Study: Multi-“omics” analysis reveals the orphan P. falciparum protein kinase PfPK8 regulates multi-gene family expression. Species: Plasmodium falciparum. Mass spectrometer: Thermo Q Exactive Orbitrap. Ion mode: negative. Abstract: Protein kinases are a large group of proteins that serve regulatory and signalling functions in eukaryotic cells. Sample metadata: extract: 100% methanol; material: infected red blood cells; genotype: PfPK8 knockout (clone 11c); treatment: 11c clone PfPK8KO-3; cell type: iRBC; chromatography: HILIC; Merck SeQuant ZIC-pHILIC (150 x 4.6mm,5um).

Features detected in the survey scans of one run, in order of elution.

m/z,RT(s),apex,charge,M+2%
515.249,1362,4.8e4,-,-
203.089,1363,4.2e5,1,13
89.024,1364,2.4e5,-,-
257.151,1364,1.3e5,1,-
242.140,1365,5.1e4,-,-
515.328,1366,8.4e4,-,-
112.994,1368,1.6e5,-,-
243.082,1369,1.1e5,-,-
98.967,1370,4.8e4,-,-
112.977,1376,2.2e5,-,-
112.996,1376,1.1e5,-,-
156.908,1381,4.6e4,-,-
96.969,1383,4.2e5,-,-
89.024,1383,2.1e5,-,-
112.994,1383,2.0e5,-,-
90.971,1383,1.3e5,-,-
112.999,1383,6.0e4,-,-
96.960,1384,2.5e5,-,-
112.977,1387,1.7e5,-,-
96.960,1389,2.5e5,-,-
156.944,1389,1.2e5,-,-
152.927,1389,5.8e4,-,-
188.940,1389,5.0e4,-,-
176.942,1390,6.9e4,1,19
140.978,1390,5.1e4,-,-
112.994,1391,1.9e5,-,-
132.984,1393,6.0e4,-,-
89.024,1394,1.9e5,-,-
158.944,1394,4.8e4,-,-
90.971,1395,1.5e5,-,-
136.949,1395,9.6e4,-,-
136.940,1395,6.6e4,-,-
140.966,1396,1.5e5,-,-
89.024,1398,2.1e5,-,-
180.958,1398,7.0e4,-,-
222.915,1398,6.0e4,-,-
94.993,1399,6.3e4,-,-
148.962,1399,6.2e4,-,-
90.971,1404,1.4e5,-,-
96.960,1405,2.3e5,-,-
94.993,1406,6.6e4,-,-
112.994,1410,1.6e5,-,-
89.024,1412,2.0e5,-,-
173.117,1415,5.5e4,-,-
391.167,1416,5.3e4,-,-
89.024,1417,2.2e5,-,-
173.089,1417,1.2e5,-,-
641.280,1417,5.1e4,-,-
370.201,1417,5.1e4,-,-
271.083,1418,1.4e5,-,-
174.101,1418,1.1e5,-,-
173.128,1418,5.8e4,-,-
213.085,1419,2.8e5,-,-
385.166,1419,9.3e4,-,-
211.060,1419,8.3e4,1,8
467.167,1419,5.6e4,-,-
740.497,1419,4.8e4,-,-
695.439,1420,9.5e4,1,-
257.087,1420,6.9e4,-,-
391.180,1420,4.7e4,-,-
559.276,1420,4.7e4,1,-
156.078,1422,8.6e4,-,-
369.200,1422,3.9e5,-,-
521.327,1422,3.5e5,1,-
229.062,1422,1.7e5,-,-
543.304,1422,1.2e5,1,17
445.191,1422,9.4e4,-,-
348.219,1422,8.3e4,1,-
619.301,1422,8.1e4,-,-
293.065,1422,6.4e4,-,-
565.286,1422,6.1e4,-,-
407.145,1422,5.8e4,-,-
717.418,1422,5.7e4,1,-
251.094,1423,5.5e4,-,-
214.086,1423,5.2e4,-,-
293.050,1423,4.6e4,-,-
112.994,1424,2.3e5,-,-
173.120,1424,2.1e5,-,-
112.979,1424,1.3e5,-,-
112.975,1424,1.2e5,-,-
173.084,1424,1.1e5,-,-
173.092,1424,1.0e5,-,-
90.971,1425,1.2e5,-,-
173.123,1425,7.4e4,-,-
178.060,1426,8.0e4,-,-
98.967,1426,4.6e4,-,-
113.000,1426,4.6e4,-,-
253.077,1430,1.1e5,1,-
235.079,1430,9.2e4,-,-
173.117,1430,5.5e4,-,-
96.969,1434,3.5e5,-,-
112.975,1436,1.0e5,-,-
90.971,1437,1.5e5,-,-
89.024,1438,2.3e5,-,-
136.949,1440,6.6e4,-,-
90.971,1441,1.5e5,-,-
112.977,1442,1.6e5,-,-
112.996,1442,8.2e4,-,-
112.975,1445,1.0e5,-,-
152.927,1445,4.6e4,-,-
